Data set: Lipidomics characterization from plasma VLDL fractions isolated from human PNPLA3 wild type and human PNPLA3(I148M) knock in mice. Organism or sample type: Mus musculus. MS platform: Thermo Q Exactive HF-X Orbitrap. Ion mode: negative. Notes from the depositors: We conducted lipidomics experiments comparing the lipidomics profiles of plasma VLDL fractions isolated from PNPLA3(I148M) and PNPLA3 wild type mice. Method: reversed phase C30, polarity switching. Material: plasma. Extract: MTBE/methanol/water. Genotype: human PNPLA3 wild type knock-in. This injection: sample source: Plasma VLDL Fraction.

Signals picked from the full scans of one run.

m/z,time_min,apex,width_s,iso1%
219.0984,16.84,9.2e4,13,-
346.9973,16.84,7.3e4,10,-
230.0975,16.85,6.0e4,5,-
498.7846,16.87,1.2e5,9,-
582.8813,16.87,7.1e4,8,-
331.1125,16.87,6.7e4,6,-
399.9600,16.87,6.0e4,13,-
356.9012,16.88,2.3e5,16,-
843.6607,16.88,1.8e5,10,54
249.2145,16.88,1.0e5,10,-
247.9831,16.88,7.0e4,13,-
301.5266,16.90,7.7e4,19,-
658.8202,16.90,6.2e4,12,-
514.8936,16.91,1.2e5,13,-
239.9028,16.91,6.0e4,5,-
778.5773,16.94,2.4e5,5,49
552.9426,16.96,1.1e5,35,-
300.0815,16.96,9.2e4,44,-
400.1088,16.96,8.2e4,26,-
454.4355,16.96,7.8e4,7,-
304.9144,16.96,7.5e4,3,-
920.9506,16.96,7.3e4,6,-
372.1269,16.96,7.1e4,27,-
224.8621,16.97,1.5e5,6,-
793.6295,16.97,9.3e4,30,-
219.0983,16.97,9.3e4,13,-
482.4664,16.97,7.1e4,33,-
276.1038,16.97,7.0e4,6,-
690.9552,16.99,9.4e4,12,-
317.9655,16.99,7.7e4,10,-
610.8430,16.99,7.6e4,67,-
576.8820,16.99,6.7e4,16,-
797.6538,17.00,1.7e5,10,-
453.4320,17.00,1.6e5,16,-
730.5779,17.00,1.4e5,7,-
327.0927,17.00,8.4e4,9,-
214.4193,17.00,7.6e4,8,-
993.6514,17.02,1.7e5,11,-
457.1672,17.02,1.0e5,23,-
258.9164,17.02,1.0e5,8,-
